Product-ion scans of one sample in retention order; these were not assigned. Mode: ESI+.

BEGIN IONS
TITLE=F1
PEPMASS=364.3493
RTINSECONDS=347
69.0358 4
81.0380 4
83.0538 15
86.0288 3
93.0398 3
95.0556 7
97.0350 4
97.0714 13
100.0460 8
100.0831 3
107.0571 6
109.0728 5
111.0526 7
111.0890 6
114.0640 9
121.0746 7
123.0902 2
125.0699 5
128.0812 6
135.0919 11
139.0878 5
142.0983 4
149.1089 8
153.1047 3
156.1156 3
163.1264 4
170.1318 2
177.1430 3
184.1496 2
191.1598 2
240.2532 3
247.2272 7
265.2384 4
282.2663 17
283.2696 3
364.3488 100
END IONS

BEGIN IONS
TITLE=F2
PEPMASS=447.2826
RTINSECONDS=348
109.0728 5
149.1099 4
175.1306 5
187.0165 100
187.0574 13
188.0211 10
189.0233 4
205.0275 5
211.0569 4
265.1039 5
444.3765 5
447.2796 11
END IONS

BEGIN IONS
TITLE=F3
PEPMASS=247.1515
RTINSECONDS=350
107.0327 6
124.0608 100
125.0650 6
148.0638 19
165.0914 11
189.0935 5
END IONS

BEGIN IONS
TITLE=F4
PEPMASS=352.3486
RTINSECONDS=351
270.2655 100
271.2695 18
352.3483 23
END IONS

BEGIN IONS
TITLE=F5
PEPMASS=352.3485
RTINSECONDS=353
270.2654 100
271.2695 14
352.3480 22
END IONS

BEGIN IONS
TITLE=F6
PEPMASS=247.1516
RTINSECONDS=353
83.0284 6
107.0321 12
124.0607 100
125.0613 6
148.0632 22
165.0928 8
END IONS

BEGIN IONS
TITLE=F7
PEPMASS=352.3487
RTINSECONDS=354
270.2657 100
271.2690 16
352.3487 21
END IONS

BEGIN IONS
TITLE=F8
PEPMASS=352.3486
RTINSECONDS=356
270.2653 100
271.2693 17
352.3485 24
END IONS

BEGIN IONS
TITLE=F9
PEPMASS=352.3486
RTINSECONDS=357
270.2657 100
271.2692 17
352.3482 22
END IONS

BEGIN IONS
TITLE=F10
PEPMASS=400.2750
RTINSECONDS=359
105.0405 6
107.0572 8
121.0749 5
157.0783 7
296.2954 5
400.2758 100
END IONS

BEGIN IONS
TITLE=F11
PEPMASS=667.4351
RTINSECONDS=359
105.0423 8
157.0773 4
273.1119 5
283.2505 8
285.1075 6
295.0948 6
311.0929 16
311.2840 9
312.3118 5
313.1099 7
313.3192 10
329.1038 100
330.1063 18
339.0870 9
357.0997 82
358.1034 17
371.1125 7
389.1271 53
390.1332 20
391.1298 6
422.1987 6
473.3021 4
622.0288 7
664.3851 4
665.3080 6
665.4274 20
667.4319 10
END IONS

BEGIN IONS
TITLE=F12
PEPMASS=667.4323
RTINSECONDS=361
117.0437 5
121.0752 5
131.0595 4
133.0752 5
255.0974 4
273.1106 10
283.0970 12
283.2481 5
301.1080 4
311.0911 21
311.2831 9
313.1074 6
329.1037 100
330.1054 24
339.0856 11
357.0989 79
358.1054 17
389.1286 55
390.1270 11
622.0258 4
664.4347 6
665.3033 5
665.4184 28
END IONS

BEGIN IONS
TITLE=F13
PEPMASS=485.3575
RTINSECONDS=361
105.0422 3
201.0363 7
255.2164 3
370.2437 5
406.2198 3
423.3161 13
424.3151 3
483.3288 6
483.4670 3
485.3569 100
END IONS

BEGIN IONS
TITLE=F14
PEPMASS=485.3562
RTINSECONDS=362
95.0545 3
143.0614 2
157.0773 3
201.0356 10
283.2487 4
370.2404 6
423.3172 23
424.3163 3
483.3463 6
485.3557 100
END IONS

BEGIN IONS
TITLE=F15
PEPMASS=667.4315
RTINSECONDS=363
137.0318 5
171.0959 5
175.0903 5
283.0967 11
283.2514 10
295.0954 5
311.0907 9
311.2848 17
312.0943 6
313.1052 11
315.0847 5
329.1028 100
330.1074 15
331.1083 6
339.0879 10
357.0999 71
358.1010 15
389.1268 55
390.1331 10
391.1313 5
413.2212 5
622.0281 13
664.4350 6
665.2896 5
665.3249 8
665.4260 27
667.4385 14
END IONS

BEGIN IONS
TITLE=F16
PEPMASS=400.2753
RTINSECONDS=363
107.0580 5
121.0752 7
133.0746 6
157.0783 11
398.2719 5
400.2762 100
END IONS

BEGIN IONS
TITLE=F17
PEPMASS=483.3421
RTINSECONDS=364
93.0394 15
107.0555 16
109.0738 15
173.0375 19
175.1292 19
201.0351 60
228.2133 15
256.2475 13
423.3152 100
424.3205 35
481.2451 14
481.3665 17
483.3395 54
END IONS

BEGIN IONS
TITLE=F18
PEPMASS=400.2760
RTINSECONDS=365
105.0414 5
133.0758 8
145.0812 7
159.0913 8
191.1604 5
400.2749 100
END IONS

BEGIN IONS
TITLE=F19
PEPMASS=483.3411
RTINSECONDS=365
81.0385 12
105.0426 18
133.0746 17
161.1096 12
201.0366 100
228.2198 12
283.2525 14
423.3163 68
424.3206 37
443.3204 12
481.3057 17
483.3441 27
END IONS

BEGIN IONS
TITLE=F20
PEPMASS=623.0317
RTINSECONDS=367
289.9315 6
290.9153 4
331.9445 9
351.9506 7
353.9471 4
393.9631 18
413.9711 12
415.9667 12
455.9825 16
457.9780 5
475.9895 20
477.9858 35
478.9839 4
540.0038 89
541.0073 10
558.0159 29
623.0322 100
END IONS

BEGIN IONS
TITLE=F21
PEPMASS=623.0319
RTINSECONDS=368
269.9232 5
289.9305 6
290.9153 4
291.9265 4
331.9431 11
351.9510 7
353.9484 4
373.9570 4
393.9643 20
395.9584 4
413.9714 13
415.9664 12
455.9823 16
457.9790 6
475.9897 20
477.9854 33
478.9850 4
540.0037 84
541.0063 10
558.0154 27
623.0317 100
END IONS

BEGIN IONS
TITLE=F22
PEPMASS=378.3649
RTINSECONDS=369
69.0356 5
93.0406 5
97.0726 6
100.0457 7
105.0411 6
107.0583 6
111.0900 6
121.0763 8
135.0551 7
135.0908 5
138.1011 5
139.0854 5
142.0971 5
156.1166 7
166.0999 12
170.1319 8
184.1119 15
296.2833 6
298.3012 7
378.3657 100
END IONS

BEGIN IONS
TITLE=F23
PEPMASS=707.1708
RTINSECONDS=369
105.0416 3
117.0426 6
131.0251 2
147.0962 2
149.1090 2
223.0453 5
225.0264 3
239.0843 2
245.0822 3
266.9812 1
281.0361 2
284.9956 4
285.9974 2
286.9897 3
299.0496 4
300.0485 4
301.0445 4
355.0591 10
356.0620 11
357.0591 16
358.0588 5
359.0209 4
361.0210 5
362.0179 3
371.0932 3
373.0896 6
429.0822 2
430.0793 2
431.0800 8
447.1165 2
704.4637 2
704.6335 2
705.4710 3
705.5156 4
705.6367 2
707.1707 100
END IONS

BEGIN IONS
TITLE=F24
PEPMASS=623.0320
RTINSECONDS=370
269.9227 4
287.9353 5
289.9311 6
331.9441 11
351.9506 9
353.9463 4
393.9637 18
413.9711 14
415.9662 12
455.9828 18
457.9776 5
475.9903 20
477.9858 37
540.0043 89
541.0069 9
558.0158 27
623.0317 100
END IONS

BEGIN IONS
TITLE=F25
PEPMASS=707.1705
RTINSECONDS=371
73.0140 2
117.0438 3
149.0206 3
167.0332 2
223.0480 7
224.0472 3
225.0271 4
226.0450 2
227.0207 2
231.1062 2
266.9829 2
282.0385 2
284.9975 4
285.9993 2
286.9969 3
297.0694 2
299.0506 8
300.0533 3
301.0478 7
355.0609 11
356.0601 8
357.0603 13
358.0598 4
359.0180 5
360.0228 3
361.0194 6
371.0908 3
372.0951 3
373.0896 4
429.0834 2
431.0794 5
447.1199 2
705.4186 2
705.4551 3
705.5150 2
707.1711 100
END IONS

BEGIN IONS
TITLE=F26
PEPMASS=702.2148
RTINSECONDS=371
73.0139 11
149.0197 6
167.0342 9
223.0467 40
224.0478 9
225.0278 15
226.0289 4
239.0780 5
266.9865 9
281.0380 12
284.9979 30
285.9980 8
286.9921 4
297.0696 14
298.0710 5
299.0504 46
300.0509 9
301.0490 8
341.0081 15
342.0099 6
355.0613 100
356.0616 41
357.0589 23
358.0576 5
359.0207 49
360.0198 15
361.0189 9
371.0930 30
372.0948 12
373.0871 8
429.0824 23
430.0858 11
431.0829 5
445.1112 7
700.5344 5
END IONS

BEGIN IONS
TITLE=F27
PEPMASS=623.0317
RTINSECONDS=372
269.9228 4
287.9360 4
289.9312 6
331.9437 12
333.9407 4
351.9513 7
353.9483 4
393.9640 21
413.9706 14
415.9666 14
455.9827 18
457.9779 6
475.9896 21
477.9850 36
540.0038 96
541.0060 11
558.0155 32
623.0313 100
END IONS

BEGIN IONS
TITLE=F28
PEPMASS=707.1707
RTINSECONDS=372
117.0429 2
149.0209 2
167.0323 3
223.0468 8
224.0473 3
225.0293 3
227.0258 3
281.0386 2
283.0383 2
284.9963 4
285.9986 3
286.9936 4
297.0688 2
299.0506 8
300.0532 5
301.0492 5
341.0115 2
342.0042 2
343.0060 2
355.0603 10
356.0609 10
357.0607 16
358.0598 5
359.0205 5
360.0229 3
361.0193 6
362.0195 2
371.0934 3
372.0959 3
373.0872 4
429.0800 2
430.0838 2
431.0777 3
432.0781 2
705.4639 3
707.1710 100
END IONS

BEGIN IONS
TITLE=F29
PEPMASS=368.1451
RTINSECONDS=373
88.0450 4
165.9574 21
166.9643 17
199.9466 63
200.9489 7
201.9419 7
284.2828 100
285.2865 24
366.3653 24
END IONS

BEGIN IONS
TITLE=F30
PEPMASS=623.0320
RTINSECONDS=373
289.9318 6
290.9143 4
329.9482 4
331.9439 10
351.9516 8
353.9469 5
393.9636 20
413.9703 12
415.9670 10
455.9826 17
457.9792 6
475.9898 19
477.9856 34
540.0039 90
541.0057 10
558.0154 28
623.0316 100
END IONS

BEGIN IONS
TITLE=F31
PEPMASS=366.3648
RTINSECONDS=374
199.9468 15
284.2821 100
285.2859 18
366.3644 26
END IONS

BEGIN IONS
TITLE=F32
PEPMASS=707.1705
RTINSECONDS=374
91.0258 1
117.0432 3
149.0211 1
167.0336 2
223.0464 6
224.0493 2
225.0440 4
227.0211 2
281.0399 1
283.0358 2
284.9965 3
285.9971 3
286.9940 3
297.0697 1
298.0694 1
299.0502 8
300.0524 4
301.0462 6
302.0461 2
343.0045 2
355.0621 10
356.0611 9
357.0598 14
358.0630 3
359.0183 5
360.0233 5
361.0218 7
362.0219 2
371.0912 2
372.0953 2
373.0868 4
429.0865 2
430.0883 2
431.0806 4
705.4571 2
707.1698 100
END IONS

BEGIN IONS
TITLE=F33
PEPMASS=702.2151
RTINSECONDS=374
73.0141 5
149.0223 7
167.0343 9
223.0465 38
224.0470 11
225.0279 14
266.9861 5
281.0380 12
284.9975 24
285.9972 7
286.9935 5
297.0687 9
299.0512 45
300.0502 10
301.0495 8
303.0083 4
341.0080 14
355.0607 100
356.0618 33
357.0594 18
359.0189 42
360.0208 13
361.0194 8
371.0929 30
372.0943 9
373.0805 8
429.0820 22
430.0834 7
431.0805 5
445.1142 7
446.1156 4
END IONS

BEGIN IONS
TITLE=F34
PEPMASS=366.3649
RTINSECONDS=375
284.2823 100
285.2856 17
366.3647 25
END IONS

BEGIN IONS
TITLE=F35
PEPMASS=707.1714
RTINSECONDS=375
73.0142 3
117.0424 8
167.0341 2
223.0470 8
224.0489 3
225.0401 5
231.0981 2
245.0865 2
283.0328 3
284.9995 7
285.9955 3
286.9941 5
299.0483 6
300.0518 4
301.0463 5
343.0045 3
355.0616 11
356.0596 10
357.0588 19
358.0589 4
359.0217 4
360.0202 6
361.0180 6
362.0178 2
366.3642 8
371.0989 3
372.0948 4
373.0897 4
429.0816 4
430.0844 2
431.0845 4
432.0795 2
447.1127 2
704.6313 2
705.4580 3
707.1708 100
END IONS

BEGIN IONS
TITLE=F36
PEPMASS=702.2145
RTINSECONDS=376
73.0142 6
91.0270 5
117.0424 6
149.0232 6
167.0349 12
205.0847 4
223.0466 43
224.0473 7
225.0284 22
226.0268 6
266.9842 11
281.0405 12
284.9980 28
285.9971 12
297.0749 13
299.0501 46
300.0506 9
301.0486 8
341.0095 13
355.0604 100
356.0626 32
357.0594 21
358.0648 5
359.0205 42
360.0214 15
361.0168 11
366.3654 11
371.0970 21
372.0947 8
373.0872 9
429.0836 27
430.0805 9
445.1185 5
699.4421 5
699.5305 12
700.5114 6
END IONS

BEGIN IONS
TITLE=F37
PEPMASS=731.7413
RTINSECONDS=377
284.2820 11
366.3647 100
367.3676 26
END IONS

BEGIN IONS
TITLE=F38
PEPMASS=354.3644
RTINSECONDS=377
88.0466 2
102.0636 3
116.0798 2
270.2666 4
284.2820 42
285.2887 4
312.3120 2
354.3631 100
END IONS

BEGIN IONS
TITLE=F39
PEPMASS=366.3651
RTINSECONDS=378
284.2823 100
285.2859 17
366.3645 22
END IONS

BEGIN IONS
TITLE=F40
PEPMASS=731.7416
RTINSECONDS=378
284.2824 11
366.3649 100
367.3683 26
END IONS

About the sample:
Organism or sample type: Lyngbya sp.
Instrument: impact HD
Study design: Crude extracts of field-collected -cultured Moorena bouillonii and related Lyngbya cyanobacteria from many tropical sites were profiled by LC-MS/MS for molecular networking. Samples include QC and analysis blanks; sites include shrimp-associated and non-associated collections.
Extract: dichloromethane-methanol (2:1)
Latitude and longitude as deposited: 4.27 S, 152.34 E
Setting: Papua New Guinea
Shrimp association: shrimp
Material: cyanobacterial biomass
Study: Moorena bouillonii extracts
Tags: Cyanobacterium, Moorena bouillonii
